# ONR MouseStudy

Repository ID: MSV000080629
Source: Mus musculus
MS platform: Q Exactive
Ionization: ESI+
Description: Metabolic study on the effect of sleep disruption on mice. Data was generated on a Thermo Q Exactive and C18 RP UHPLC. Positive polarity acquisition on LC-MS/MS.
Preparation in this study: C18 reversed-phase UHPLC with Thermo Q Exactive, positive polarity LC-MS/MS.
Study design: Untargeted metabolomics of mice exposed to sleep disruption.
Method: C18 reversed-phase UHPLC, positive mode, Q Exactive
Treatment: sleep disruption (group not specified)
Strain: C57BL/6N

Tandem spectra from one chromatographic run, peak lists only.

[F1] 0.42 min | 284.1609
Ion m/z  INTENSITY
70.066  78
72.081  34
74.060  20
82.065  16
84.045  10
84.081  58
86.097  14
96.044  9
98.060  8
110.071  13
112.087  8
116.071  28
121.065  8
130.086  17
136.076  12
141.102  13
142.086  14
152.057  29
152.070  11
153.041  21
169.097  15
178.098  9
179.130  16
180.065  9
180.113  11
182.081  12
207.076  9
208.061  12
225.087  8
239.100  8
250.071  11
256.166  100
257.169  13
265.127  11
267.135  14
284.164  61

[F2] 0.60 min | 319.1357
Ion m/z  INTENSITY
115.037  10
211.087  8
227.089  100
228.093  11
301.118  8
319.136  77

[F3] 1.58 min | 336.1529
Ion m/z  INTENSITY
60.056  5
86.035  11
234.124  100
239.100  32
240.104  4
336.153  96

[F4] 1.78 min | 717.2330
Ion m/z  INTENSITY
70.065  7
72.081  5
175.038  12
181.049  5
207.065  40
213.124  21
370.112  100
371.116  15

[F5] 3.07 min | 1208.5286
Ion m/z  INTENSITY
126.022  29
159.117  5
199.148  5
208.064  11
209.133  11
213.164  5
227.143  14
227.179  5
319.242  20
320.246  4
337.252  44
338.256  9
462.267  100
463.270  23
480.278  27
481.280  7
498.289  19
499.291  5
516.298  5

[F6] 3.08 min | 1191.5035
Ion m/z  INTENSITY
126.022  37
159.117  5
199.148  7
208.064  13
209.133  16
213.164  8
227.143  15
227.179  6
241.195  5
319.242  23
320.246  5
337.252  49
338.256  11
462.267  100
463.271  24
480.278  32
481.282  8
498.289  14
499.293  4

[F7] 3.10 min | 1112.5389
Ion m/z  INTENSITY
126.022  37
159.117  8
199.149  8
208.064  12
209.132  17
213.164  10
227.144  17
227.180  8
319.242  24
320.245  6
337.252  57
338.258  11
462.267  100
463.271  32
464.271  9
480.278  33
481.279  12
498.285  16

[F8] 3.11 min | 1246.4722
Ion m/z  INTENSITY
126.022  13
148.004  29
184.964  6
209.132  11
227.142  8
227.180  8
319.241  13
320.245  9
337.253  36
338.256  10
395.257  15
462.267  55
463.275  28
480.278  12
483.277  9
484.250  25
500.213  100
501.224  9
502.262  9
520.272  27
536.233  30
590.993  7
920.175  8
1095.259  8

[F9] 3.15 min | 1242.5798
Ion m/z  INTENSITY
126.022  18
208.065  6
209.132  6
227.144  4
319.243  22
337.253  34
338.256  6
462.268  100
463.271  24
480.281  35
498.290  17

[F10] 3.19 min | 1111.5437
Ion m/z  INTENSITY
126.022  38
159.117  7
199.148  7
208.064  13
209.133  14
213.164  5
227.143  13
227.180  4
319.242  22
320.246  4
337.252  42
338.256  11
462.267  100
463.271  23
480.279  32
481.284  7
498.287  12

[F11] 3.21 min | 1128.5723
Ion m/z  INTENSITY
126.022  24
159.117  5
208.064  10
209.132  11
227.144  12
319.241  21
337.253  47
338.255  8
343.166  5
462.267  100
463.271  25
480.279  44
481.282  10
498.289  28
516.298  10
533.326  5

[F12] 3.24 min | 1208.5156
Ion m/z  INTENSITY
126.022  31
159.117  4
208.064  11
209.133  11
227.143  12
319.242  22
337.252  48
338.256  8
343.166  61
344.171  16
462.268  100
463.271  25
480.278  33
481.285  8
498.289  19
591.321  17

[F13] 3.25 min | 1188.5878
Ion m/z  INTENSITY
343.166  100
344.171  94
345.175  14
467.240  5
468.250  9
469.252  6
591.319  21
592.322  21
593.333  44
594.338  13

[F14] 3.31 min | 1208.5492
Ion m/z  INTENSITY
70.066  7
84.045  4
86.096  4
126.022  25
208.065  7
227.144  7
260.875  4
319.242  19
337.252  33
462.268  100
463.270  19
480.279  35
498.290  14
725.817  5

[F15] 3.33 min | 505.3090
Ion m/z  INTENSITY
81.070  46
86.097  34
93.070  43
95.086  68
105.070  42
107.086  79
109.102  52
119.086  76
121.101  81
131.086  43
133.101  77
135.117  46
145.101  74
147.117  55
149.133  32
157.101  59
159.117  100
161.133  60
163.112  42
171.117  60
173.133  81
175.112  43
175.148  33
177.127  38
185.133  45
187.112  37
187.149  58
189.127  40
191.143  33
199.149  51
201.127  33
203.144  48
205.123  43
215.143  36
469.288  52
505.312  44

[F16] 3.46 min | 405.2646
Ion m/z  INTENSITY
69.070  19
81.070  43
83.086  24
85.065  24
93.070  39
95.086  66
105.070  25
107.086  37
109.101  42
111.081  21
119.085  20
121.065  19
121.101  47
123.081  19
123.117  28
126.022  28
131.085  20
133.101  39
135.117  27
137.060  23
145.101  32
147.117  27
149.096  21
149.133  29
157.101  24
159.117  23
161.133  20
163.111  22
167.143  23
209.132  35
333.221  49
351.232  100
352.234  33
369.243  84
370.245  25
387.255  76

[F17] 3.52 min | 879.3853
Ion m/z  INTENSITY
72.081  7
145.029  22
177.055  100
178.058  9
291.066  6
323.091  26
411.190  6
439.186  20
440.190  4
615.231  4

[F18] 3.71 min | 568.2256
Ion m/z  INTENSITY
393.211  31
394.214  10
411.221  72
412.224  21
429.232  55
430.235  15
447.242  43
448.245  13
465.252  5
487.300  5
491.179  6
509.189  17
510.191  5
527.199  100
528.203  33
545.209  23
546.215  7

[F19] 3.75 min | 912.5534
Ion m/z  INTENSITY
213.163  5
337.253  5
353.247  5
355.264  100
356.267  23
371.258  9
373.274  96
374.277  27
389.269  6
391.283  4
408.312  13

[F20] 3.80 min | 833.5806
Ion m/z  INTENSITY
95.086  6
245.153  7
335.237  8
353.248  100
354.251  25
355.263  14
371.258  85
372.262  18
373.274  31
374.277  6
389.270  22

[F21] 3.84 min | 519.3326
Ion m/z  INTENSITY
81.070  53
86.097  51
93.070  39
95.086  98
105.070  49
107.086  62
109.101  53
119.086  79
121.101  71
131.085  38
133.101  72
135.117  39
145.101  100
147.117  72
157.101  59
159.117  89
161.133  50
171.117  51
173.133  97
175.148  73
183.117  39
185.133  73
187.148  99
199.148  56
201.127  45
201.164  39
203.143  38
215.143  53
219.138  43
221.154  40
233.154  58
385.274  49
437.306  51
465.300  55
471.311  60
483.310  54

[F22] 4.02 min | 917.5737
Ion m/z  INTENSITY
429.261  81
430.264  17
511.303  100
512.308  25

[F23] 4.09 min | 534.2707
Ion m/z  INTENSITY
411.221  6
429.231  17
447.242  42
448.245  12
465.253  100
466.256  28
483.263  7
493.247  10
494.251  4
511.257  13
512.262  4

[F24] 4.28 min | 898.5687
Ion m/z  INTENSITY
80.948  11
213.164  4
245.154  4
337.252  6
355.264  85
356.267  19
357.279  17
358.282  4
373.274  100
374.277  22
391.284  7
426.321  13
489.236  4

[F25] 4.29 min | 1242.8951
Ion m/z  INTENSITY
337.253  7
355.264  100
356.267  17
373.274  100
374.277  16
391.284  6
426.322  25
427.325  4

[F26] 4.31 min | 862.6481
Ion m/z  INTENSITY
355.264  11
373.275  5
453.258  11
454.353  100
455.357  25
492.406  7

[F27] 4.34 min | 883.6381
Ion m/z  INTENSITY
81.070  4
95.086  4
145.101  4
147.117  5
159.117  6
161.133  4
175.149  5
199.148  4
213.164  7
245.154  5
319.241  5
337.252  6
355.264  100
356.267  21
373.274  34
374.278  8

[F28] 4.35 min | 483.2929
Ion m/z  INTENSITY
81.070  3
95.086  3
107.086  3
115.037  24
391.246  68
392.250  16
413.306  13
431.316  7
483.293  100

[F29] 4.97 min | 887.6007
Ion m/z  INTENSITY
155.010  5
415.282  11
495.308  100
496.311  26

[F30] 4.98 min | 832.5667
Ion m/z  INTENSITY
62.061  21
95.086  5
155.010  5
268.263  5
299.258  100
300.261  18
379.225  7
422.267  23
440.278  28
441.281  5
